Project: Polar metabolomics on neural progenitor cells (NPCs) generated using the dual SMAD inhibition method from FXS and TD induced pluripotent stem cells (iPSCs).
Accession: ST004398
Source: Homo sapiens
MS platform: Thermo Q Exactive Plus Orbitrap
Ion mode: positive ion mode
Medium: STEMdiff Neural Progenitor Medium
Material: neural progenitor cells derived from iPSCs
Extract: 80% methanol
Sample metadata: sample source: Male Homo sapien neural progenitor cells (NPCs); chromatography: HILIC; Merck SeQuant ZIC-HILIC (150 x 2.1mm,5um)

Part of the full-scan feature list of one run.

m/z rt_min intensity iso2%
305.124 4.39 8.8e4 -
260.160 4.39 8.5e4 -
291.171 4.39 8.4e4 -
211.096 4.39 6.0e4 -
221.115 4.41 6.4e5 -
176.037 4.41 5.1e5 -
134.118 4.41 4.3e5 -
245.118 4.41 3.9e5 -
160.043 4.41 2.6e5 -
220.152 4.41 1.8e5 -
132.089 4.41 1.7e5 -
220.012 4.41 1.3e5 -
178.108 4.41 1.1e5 -
96.081 4.41 9.8e4 -
124.039 4.41 9.7e4 -
232.075 4.41 8.5e4 -
103.087 4.41 7.4e4 -
213.094 4.41 7.3e4 -
327.077 4.41 5.5e4 -
126.066 4.44 5.6e5 -
461.210 4.44 1.8e5 -
116.034 4.44 1.3e5 -
160.097 4.44 1.2e5 -
567.181 4.44 8.1e4 -
485.190 4.44 7.0e4 -
251.069 4.46 2.4e5 -
323.095 4.46 2.3e5 -
145.133 4.46 1.5e5 -
447.214 4.46 1.5e5 -
237.163 4.46 1.3e5 -
488.186 4.46 1.0e5 -
218.541 4.46 9.4e4 -
531.407 4.46 7.4e4 -
118.123 4.46 7.0e4 -
704.578 4.46 5.7e4 -
178.053 4.48 3.8e5 -
346.073 4.48 2.7e5 -
407.269 4.48 1.8e5 -
182.056 4.48 1.5e5 -
223.125 4.48 9.0e4 -
469.196 4.48 8.7e4 -
424.050 4.48 8.6e4 -
485.235 4.48 7.9e4 -
209.153 4.48 6.8e4 -
265.175 4.48 6.5e4 -
174.112 4.51 1.2e5 -
283.113 4.51 8.5e4 -
298.095 4.51 7.5e4 -
280.055 4.51 7.0e4 -
345.077 4.51 6.9e4 -
94.045 4.51 6.8e4 -
111.067 4.51 6.8e4 -
399.235 4.51 6.0e4 -
197.153 4.51 5.8e4 -
338.341 4.51 5.7e4 -
264.081 4.53 2.9e5 -
204.123 4.53 1.5e5 -
335.174 4.53 1.3e5 -
227.084 4.53 1.2e5 -
210.196 4.53 6.0e4 -
250.086 4.55 3.2e5 -
369.149 4.55 2.8e5 -
152.057 4.55 1.2e5 -
253.093 4.55 1.1e5 -
259.190 4.55 9.7e4 -
190.050 4.55 6.5e4 -
120.102 4.55 5.6e4 -
237.090 4.58 3.2e5 -
267.077 4.58 1.4e5 -
138.055 4.58 1.3e5 -
180.138 4.58 1.1e5 -
278.211 4.58 8.2e4 -
160.116 4.58 8.0e4 -
178.035 4.58 7.9e4 -
97.992 4.58 7.2e4 -
105.070 4.58 6.1e4 -
165.091 4.58 5.2e4 -
408.272 4.58 4.6e4 -
199.170 4.58 4.3e4 -
166.072 4.60 7.0e5 -
275.075 4.60 5.6e5 -
115.087 4.60 2.9e5 -
146.117 4.60 1.5e5 -
220.144 4.60 9.9e4 -
99.067 4.60 7.5e4 -
289.162 4.60 6.3e4 -
150.027 4.60 6.2e4 -
276.187 4.60 4.8e4 -
111.055 4.63 3.7e5 -
136.087 4.63 3.6e5 -
200.092 4.63 1.2e5 -
177.113 4.63 9.7e4 -
123.092 4.63 8.9e4 -
341.193 4.63 8.2e4 -
138.043 4.63 7.6e4 -
141.077 4.63 7.4e4 -
153.102 4.63 7.0e4 -
133.097 4.63 6.8e4 -
200.201 4.63 6.5e4 -
136.048 4.63 6.3e4 -
242.284 4.63 6.2e4 -
159.027 4.63 6.1e4 -
120.056 4.63 5.5e4 -
140.082 4.65 5.5e5 -
86.060 4.65 5.3e5 -
99.056 4.65 4.0e5 -
128.953 4.65 3.1e5 -
100.051 4.65 2.8e5 -
291.049 4.65 2.0e5 -
176.029 4.65 1.8e5 -
108.056 4.65 1.5e5 -
276.126 4.65 1.5e5 -
164.093 4.65 1.2e5 -
102.066 4.65 1.1e5 -
144.077 4.65 5.9e4 -
149.082 4.67 2.4e5 -
97.040 4.67 1.5e5 -
135.066 4.67 1.3e5 -
193.108 4.67 9.7e4 -
165.113 4.67 6.7e4 -
326.145 4.67 6.2e4 -
187.097 4.67 5.8e4 -
125.082 4.70 3.8e5 -
101.071 4.70 2.8e5 -
137.082 4.70 2.8e5 -
123.067 4.70 1.6e5 -
179.093 4.70 1.6e5 -
138.102 4.70 1.4e5 -
258.169 4.70 1.0e5 -
149.074 4.70 9.1e4 -
178.097 4.70 7.8e4 -
115.050 4.70 6.7e4 -
522.597 4.70 6.6e4 -
409.183 4.70 6.0e4 -
215.139 4.72 2.4e5 -
128.071 4.72 2.3e5 -
306.263 4.72 1.9e5 -
192.087 4.72 1.0e5 -
218.102 4.72 5.9e4 -
181.108 4.72 5.4e4 -
197.153 4.72 4.8e4 -
216.123 4.72 4.3e4 -
182.081 4.74 1.2e5 -
217.118 4.74 1.2e5 -
284.294 4.74 7.6e4 -
155.107 4.74 7.2e4 -
226.180 4.74 6.8e4 -
448.290 4.74 6.3e4 -
320.096 4.74 5.7e4 -
133.076 4.74 5.3e4 -
172.146 4.74 5.2e4 -
156.065 4.77 3.7e5 -
298.114 4.77 2.6e5 -
148.087 4.77 1.8e5 -
105.070 4.77 1.5e5 -
142.086 4.77 1.3e5 -
387.271 4.77 1.2e5 -
161.082 4.77 1.1e5 -
117.066 4.77 1.1e5 -
83.086 4.77 9.7e4 -
383.217 4.77 9.4e4 -
157.133 4.77 7.4e4 -
168.113 4.77 7.3e4 -
89.060 4.77 7.2e4 -
276.137 4.77 6.8e4 -
284.331 4.77 6.4e4 -
175.108 4.77 6.0e4 -
166.079 4.79 6.6e5 -
166.092 4.79 6.3e5 -
241.154 4.79 5.2e5 -
387.194 4.79 4.5e5 -
120.084 4.79 3.6e5 -
166.109 4.79 2.2e5 -
350.120 4.79 1.9e5 -
120.087 4.79 1.7e5 -
87.056 4.79 1.6e5 -
244.063 4.79 1.5e5 -
332.129 4.79 1.4e5 -
121.065 4.79 1.4e5 -
75.056 4.79 1.4e5 -
187.108 4.79 1.2e5 -
172.097 4.79 1.1e5 -
192.069 4.79 1.0e5 -
120.088 4.79 8.9e4 -
167.131 4.79 8.0e4 -
394.160 4.79 6.8e4 -
173.165 4.79 6.8e4 -
377.228 4.79 6.1e4 -
215.102 4.79 5.8e4 -
119.444 4.79 4.9e4 -
207.113 4.81 3.7e5 -
94.065 4.81 1.1e5 -
346.160 4.81 1.0e5 -
165.051 4.81 7.5e4 -
758.568 4.81 7.2e4 -
155.093 4.81 6.8e4 -
189.087 4.81 6.2e4 -
161.107 4.81 5.7e4 -
93.041 4.81 5.6e4 -
286.237 4.81 5.3e4 -
